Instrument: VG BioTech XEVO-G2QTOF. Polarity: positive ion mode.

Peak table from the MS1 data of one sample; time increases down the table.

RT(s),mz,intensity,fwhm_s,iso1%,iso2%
762,349.179,4.5e2,2,-,-
763,171.149,6.3e2,2,-,-
763,158.117,3.6e2,1,-,-
763,225.166,3.4e2,4,-,-
764,353.206,3.2e2,4,-,-
764,158.119,5.3e2,1,-,-
764,100.076,3.0e2,1,-,-
765,367.191,3.4e2,1,-,-
765,130.159,3.4e2,1,-,-
765,351.195,4.3e2,3,-,-
765,367.188,3.9e2,3,-,-
765,234.964,7.7e2,3,-,-
765,245.110,4.8e2,1,-,-
766,349.179,5.7e2,1,-,-
766,171.152,5.1e2,1,-,-
766,245.117,6.8e2,1,-,-
766,289.142,4.8e2,5,18,-
766,240.160,3.2e2,1,-,-
766,183.979,8.3e2,1,-,-
766,286.908,6.6e2,0,-,-
766,391.041,6.1e2,1,-,-
766,158.115,6.8e2,1,-,-
766,366.105,6.3e2,1,-,-
766,180.002,5.4e2,1,-,-
766,203.562,5.2e2,1,-,-
766,453.208,5.0e2,1,-,-
766,355.930,4.9e2,1,-,-
766,201.017,4.2e2,0,-,-
766,121.064,3.3e2,1,-,-
766,138.967,3.1e2,1,-,-
767,99.969,7.8e2,1,-,-
767,182.023,7.7e2,1,-,-
767,153.033,7.5e2,0,-,-
767,411.099,7.2e2,1,-,-
767,132.532,7.2e2,1,-,-
767,335.073,7.1e2,1,-,-
767,113.102,7.1e2,2,-,-
767,337.092,5.8e2,1,-,-
767,257.942,5.7e2,0,-,-
767,92.502,5.1e2,1,-,-
767,393.065,4.0e2,1,-,-
767,455.123,3.8e2,1,-,-
767,353.081,3.6e2,2,-,-
767,158.084,3.5e2,1,-,-
767,134.045,3.4e2,1,-,-
767,118.086,3.4e2,0,-,-
767,425.146,3.1e2,1,-,-
767,158.119,6.4e2,1,-,-
767,138.055,6.4e2,1,-,-
767,176.011,6.1e2,1,-,-
767,393.049,5.6e2,0,-,-
767,341.902,5.6e2,1,-,-
767,275.996,5.3e2,1,-,-
767,136.061,5.3e2,1,-,-
767,425.158,4.0e2,1,-,-
767,221.992,3.9e2,1,-,-
767,116.070,3.3e2,1,-,-
767,145.050,6.2e2,1,-,-
767,278.999,3.3e2,1,-,-
767,275.992,7.2e2,1,-,-
767,160.025,6.9e2,1,-,-
767,399.043,6.5e2,1,-,-
767,225.195,5.2e2,1,-,-
767,85.028,4.3e2,1,-,-
767,221.996,4.1e2,1,-,-
767,97.028,3.4e2,1,-,-
767,449.108,5.5e2,2,-,-
767,290.058,4.3e2,0,-,-
767,382.935,4.3e2,1,-,-
767,161.023,4.2e2,1,-,-
767,225.987,3.6e2,1,-,-
767,137.964,8.1e2,2,-,-
767,447.044,8.0e2,1,-,-
767,343.925,7.4e2,2,-,-
767,236.989,5.1e2,1,-,-
767,341.897,4.4e2,1,-,-
767,284.988,4.0e2,1,-,-
767,218.984,4.0e2,1,-,-
767,201.024,3.9e2,1,-,-
767,225.200,3.8e2,1,-,-
767,382.921,3.8e2,2,-,-
767,309.011,3.7e2,1,-,-
767,191.021,3.5e2,1,-,-
767,200.025,8.2e2,1,-,-
767,345.919,5.3e2,1,-,-
767,304.894,4.6e2,2,-,-
767,169.974,5.1e2,1,-,-
767,125.971,4.6e2,1,-,-
767,295.890,4.3e2,1,-,-
767,331.046,3.8e2,1,-,-
767,324.025,3.6e2,1,-,-
767,73.533,3.2e2,1,-,-
768,176.969,5.3e2,1,-,-
768,190.979,4.7e2,1,-,-
768,289.978,4.3e2,1,-,-
768,157.975,4.1e2,1,-,-
768,295.885,3.9e2,1,-,-
768,289.894,3.8e2,1,-,-
768,147.077,3.5e2,2,-,-
768,109.522,6.7e2,2,-,-
768,144.988,5.9e2,1,-,-
768,183.969,4.2e2,1,-,-
768,98.963,3.9e2,2,-,-
768,289.891,3.9e2,1,-,-
768,334.912,3.8e2,1,-,-
768,138.978,3.7e2,2,-,-
768,132.531,8.0e2,2,-,-
768,81.520,4.8e2,1,-,-
768,98.960,3.7e2,2,-,-
768,332.916,3.6e2,1,-,-
768,154.986,3.1e2,1,-,-
768,91.007,6.9e2,2,-,-
768,92.503,6.4e2,1,-,-
768,117.959,4.7e2,1,-,-
768,89.008,4.5e2,3,-,-
768,113.518,3.8e2,1,-,-
768,99.512,6.9e2,3,-,-
768,176.953,5.3e2,2,-,-
768,125.974,4.4e2,1,-,-
768,286.910,3.1e2,1,-,-
768,153.959,5.9e2,3,-,-
768,110.520,4.6e2,1,-,-
768,158.002,3.4e2,1,-,-
768,174.956,7.1e2,2,-,-
768,180.005,5.8e2,3,-,-
768,284.911,5.6e2,2,-,-
768,256.918,4.4e2,1,-,-
768,108.022,3.1e2,1,-,-
769,289.981,6.3e2,1,-,-
769,125.986,6.2e2,1,-,-
769,203.971,5.4e2,2,-,-
769,291.976,3.5e2,2,-,-
769,100.510,3.2e2,2,-,-
769,102.033,7.8e2,2,-,-
769,169.978,5.7e2,1,-,-
769,92.005,3.2e2,2,-,-
769,128.951,3.5e2,1,-,-
769,125.969,3.0e2,1,-,-
769,167.998,4.4e2,1,-,-
769,128.949,3.6e2,1,-,-
769,113.962,3.5e2,1,-,-
769,284.915,3.5e2,1,-,-
770,153.957,3.1e2,1,-,-
770,126.971,5.5e2,1,-,-
770,256.917,7.0e2,4,17,-
771,128.947,3.5e2,1,-,-
771,108.022,3.7e2,1,-,-
771,148.061,3.1e2,1,-,-
771,142.992,4.0e2,1,-,-
771,89.504,5.6e2,1,-,-
771,137.961,3.7e2,2,-,-
771,196.992,3.5e2,1,-,-
771,183.962,3.2e2,1,-,-
771,114.015,3.1e2,1,-,-
772,242.981,4.5e2,4,-,-
772,144.983,4.8e2,0,-,-
772,125.965,3.8e2,3,-,-
772,130.007,3.1e2,2,-,-
773,158.002,5.2e2,3,-,-
773,108.961,3.3e2,2,-,-
773,149.988,8.4e2,3,-,-
773,140.952,3.8e2,2,-,-
773,154.971,3.2e2,1,-,-
773,158.007,3.0e2,2,-,-
773,186.954,3.2e2,2,-,-
774,176.954,4.4e2,1,-,-
774,149.991,3.6e2,1,-,-
774,242.984,3.3e2,2,-,-
774,174.955,8.0e2,1,-,-
774,258.911,4.0e2,1,-,-
775,284.911,4.7e2,3,-,-
775,249.913,4.3e2,2,-,-
775,353.837,3.4e2,1,-,-
775,160.982,4.8e2,1,-,-
775,354.845,4.6e2,2,-,-
775,125.965,3.7e2,1,-,-
775,258.887,4.6e2,2,-,-
775,165.983,8.1e2,2,-,-
776,223.988,6.8e2,5,-,-
776,253.907,4.5e2,1,-,-
776,341.806,4.2e2,2,-,-
776,144.982,4.6e2,3,-,-
776,242.887,4.2e2,1,-,-
776,178.990,3.4e2,1,-,-
776,184.981,4.9e2,1,-,-
776,156.991,3.7e2,1,-,-
776,313.816,3.0e2,2,-,-
777,258.895,3.2e2,1,-,-
777,283.910,4.6e2,2,-,-
777,186.983,3.6e2,1,-,-
777,213.887,3.2e2,1,-,-
777,144.982,5.0e2,2,-,-
777,213.892,3.5e2,2,-,-
777,158.002,3.6e2,2,-,-
777,178.990,3.2e2,1,-,-
778,186.980,4.5e2,2,-,-
778,91.504,3.3e2,1,-,-
778,165.986,4.7e2,1,-,-
778,195.993,6.4e2,4,-,-
778,181.978,3.3e2,2,-,-
778,154.965,3.4e2,1,-,-
778,137.988,3.9e2,3,-,-
779,111.984,4.7e2,5,-,-
779,183.985,4.0e2,4,-,-
779,149.990,3.8e2,2,-,-
779,90.501,3.2e2,2,-,-
780,98.512,8.5e2,2,-,-
780,110.521,8.1e2,3,-,-
780,109.022,3.9e2,5,-,-
780,154.962,3.2e2,2,-,-
781,159.965,4.1e2,2,-,-
781,282.910,6.3e2,1,-,-
781,139.964,3.1e2,2,-,-
781,147.970,3.6e2,0,-,-
781,258.883,3.4e2,1,-,-
781,199.988,4.1e2,4,-,-
781,158.002,3.5e2,3,-,-
781,165.980,3.4e2,1,-,-
781,143.958,3.3e2,1,-,-
782,156.963,5.1e2,1,-,-
782,186.980,3.8e2,3,-,-
782,180.990,3.7e2,2,-,-
782,156.968,4.7e2,1,-,-
783,142.961,3.8e2,6,-,-
783,154.964,4.9e2,2,-,-
783,139.963,4.1e2,5,-,-
783,182.960,5.1e2,3,-,-
783,202.947,4.1e2,1,-,-
783,159.961,3.6e2,1,-,-
784,242.981,3.4e2,1,-,-
784,223.987,3.2e2,2,-,-
784,143.961,3.0e2,1,-,-
784,169.962,4.0e2,2,-,-
784,159.963,5.5e2,4,-,-
784,165.982,3.1e2,2,-,-
784,147.968,3.0e2,3,-,-
785,154.966,6.5e2,7,-,-
785,195.993,5.4e2,3,-,-
785,183.986,4.2e2,3,-,-
785,180.987,3.0e2,2,-,-
785,169.964,3.0e2,1,33,-
785,142.956,3.0e2,1,-,-
785,199.987,5.8e2,4,-,-
785,142.960,3.8e2,3,-,-
786,202.951,6.0e2,3,-,-
786,139.989,3.0e2,3,-,-
786,110.520,5.4e2,1,-,-
786,184.985,8.2e2,2,-,-
786,111.985,3.3e2,2,-,-
787,159.962,4.4e2,1,-,-
787,199.987,5.6e2,7,-,-
787,258.884,3.3e2,1,-,-
787,143.957,4.6e2,1,-,-
787,97.968,4.1e2,4,-,-
787,184.986,7.0e2,3,-,-
787,139.986,3.8e2,1,-,-
787,182.961,5.4e2,3,-,-
787,156.966,4.6e2,3,-,-
788,131.967,3.9e2,1,-,-
788,195.993,4.1e2,1,-,-
788,258.890,3.0e2,1,-,-
788,241.881,3.5e2,1,-,-
788,128.971,3.2e2,2,-,-
788,182.963,4.7e2,1,-,-
788,258.886,3.5e2,1,-,-
789,159.965,6.0e2,2,-,-
789,183.989,3.3e2,1,-,-
789,159.962,5.2e2,1,-,-
789,182.958,3.6e2,2,-,-
790,142.960,5.0e2,5,-,-
790,111.984,3.5e2,1,-,-
790,182.963,4.3e2,1,-,-
790,202.953,3.3e2,1,-,-
790,183.987,3.3e2,1,-,-
790,158.003,3.1e2,3,-,-
791,114.969,3.4e2,1,-,-
791,202.950,4.5e2,2,-,-
791,258.886,4.2e2,1,-,-
792,96.962,4.6e2,1,-,-
792,156.963,4.0e2,1,-,-
792,182.961,5.6e2,2,-,-
792,96.960,5.7e2,3,-,-
792,183.985,3.1e2,1,-,-
793,139.963,6.0e2,9,-,-
793,97.968,4.0e2,1,-,-
793,258.889,4.4e2,1,-,-
793,126.974,3.2e2,1,-,-
793,195.994,3.5e2,1,-,-
794,159.959,3.5e2,1,-,-
794,186.980,3.5e2,1,-,-
795,184.985,6.9e2,6,13,-
795,110.520,3.4e2,1,-,-
795,199.990,4.0e2,1,-,-
795,183.986,3.0e2,1,-,-
795,159.965,6.6e2,7,-,-
795,145.929,3.6e2,5,-,-
796,142.958,3.6e2,2,-,-
796,202.950,3.1e2,1,-,-
796,199.990,4.9e2,1,-,-
796,143.961,4.8e2,1,-,-
796,182.960,4.7e2,2,-,-
797,169.978,6.9e2,4,-,-
797,135.943,3.7e2,2,-,-
798,154.989,5.2e2,3,-,-
798,97.970,3.8e2,1,-,-
798,258.885,4.2e2,1,-,-
799,142.960,5.3e2,3,-,-
799,154.966,3.8e2,2,-,-
799,143.959,5.3e2,1,-,-
799,258.882,3.6e2,1,-,-
800,169.975,5.8e2,3,-,-
800,156.966,4.6e2,1,-,-
800,169.978,5.2e2,1,-,-
800,143.956,5.3e2,2,-,-
800,184.985,7.4e2,4,-,-
800,97.966,4.9e2,1,-,-
801,182.961,3.6e2,2,-,-
801,131.968,3.1e2,1,-,-
801,145.929,5.1e2,2,-,-
801,169.967,3.1e2,1,-,-
801,199.984,3.0e2,1,-,-
801,258.886,4.2e2,3,-,-
801,96.962,4.5e2,2,-,-
801,154.965,3.2e2,1,-,-
801,142.965,3.0e2,1,-,-
801,186.980,4.2e2,0,-,-
802,117.934,4.5e2,7,-,-
802,258.882,3.1e2,1,29,-
802,154.967,4.0e2,1,-,-
802,142.961,4.1e2,3,-,-
802,156.965,4.6e2,3,21,-
803,154.987,3.2e2,1,-,-
803,142.964,4.0e2,1,-,-
804,96.960,4.2e2,3,-,-
804,142.964,3.2e2,1,-,-
804,182.962,4.0e2,1,-,-
805,275.889,3.1e2,1,-,-
805,154.987,4.1e2,1,-,-
805,163.940,4.7e2,5,-,-
805,154.990,3.1e2,1,-,-
806,159.962,5.3e2,1,-,-
806,169.978,4.0e2,5,-,-
806,184.985,5.0e2,3,-,-
806,169.973,4.4e2,1,-,-
807,96.963,3.6e2,1,-,-
807,107.950,3.7e2,3,-,-
807,154.990,3.4e2,1,-,-
807,145.929,5.2e2,3,-,-
807,146.936,3.2e2,1,-,-
808,143.959,6.7e2,2,-,-
808,154.966,3.4e2,3,-,-
808,107.950,4.6e2,4,-,-
808,145.954,3.1e2,1,-,-
809,96.960,3.3e2,2,-,-
809,142.965,3.1e2,1,-,-
809,117.933,4.9e2,3,-,-
809,156.964,3.0e2,3,-,-
809,184.985,4.9e2,5,-,-
809,169.976,3.5e2,1,-,-
810,139.963,6.0e2,3,18,-
812,159.967,7.9e2,4,-,-
813,159.964,7.2e2,1,-,-
813,96.961,3.1e2,5,-,-
813,107.949,4.3e2,3,-,-
813,143.959,6.0e2,5,-,-
814,136.953,3.7e2,5,-,-
814,156.967,3.6e2,0,-,-
814,96.962,3.3e2,1,-,-
815,159.972,3.3e2,1,-,-
815,184.987,4.0e2,0,-,-
815,184.984,3.5e2,0,-,-
815,143.965,3.1e2,1,-,-
815,143.957,6.9e2,1,-,-
815,117.938,3.9e2,1,-,-
816,146.937,4.7e2,1,-,-
816,136.950,3.8e2,1,-,-
817,145.930,5.2e2,3,-,-
817,184.985,4.6e2,4,-,-
817,159.968,8.1e2,7,-,-
818,146.937,4.7e2,1,-,-
818,117.934,6.2e2,3,-,-
818,142.963,5.2e2,1,-,-
819,139.964,5.9e2,3,-,-
819,136.955,4.2e2,1,-,-
819,145.931,3.9e2,2,-,-
819,107.951,3.8e2,7,-,-
820,97.969,5.1e2,4,-,-
820,184.983,3.4e2,1,19,37
820,159.969,7.0e2,2,-,-
820,107.952,3.4e2,1,-,-
821,139.963,6.4e2,2,-,-
821,184.985,4.0e2,1,-,-
821,142.963,5.2e2,1,-,-
821,146.937,5.6e2,4,-,-
822,143.959,6.1e2,8,-,-
822,136.953,5.5e2,5,-,-
822,159.971,5.7e2,1,-,-
822,184.986,3.6e2,2,-,-
822,142.961,6.0e2,1,-,-
823,145.930,4.5e2,7,-,-
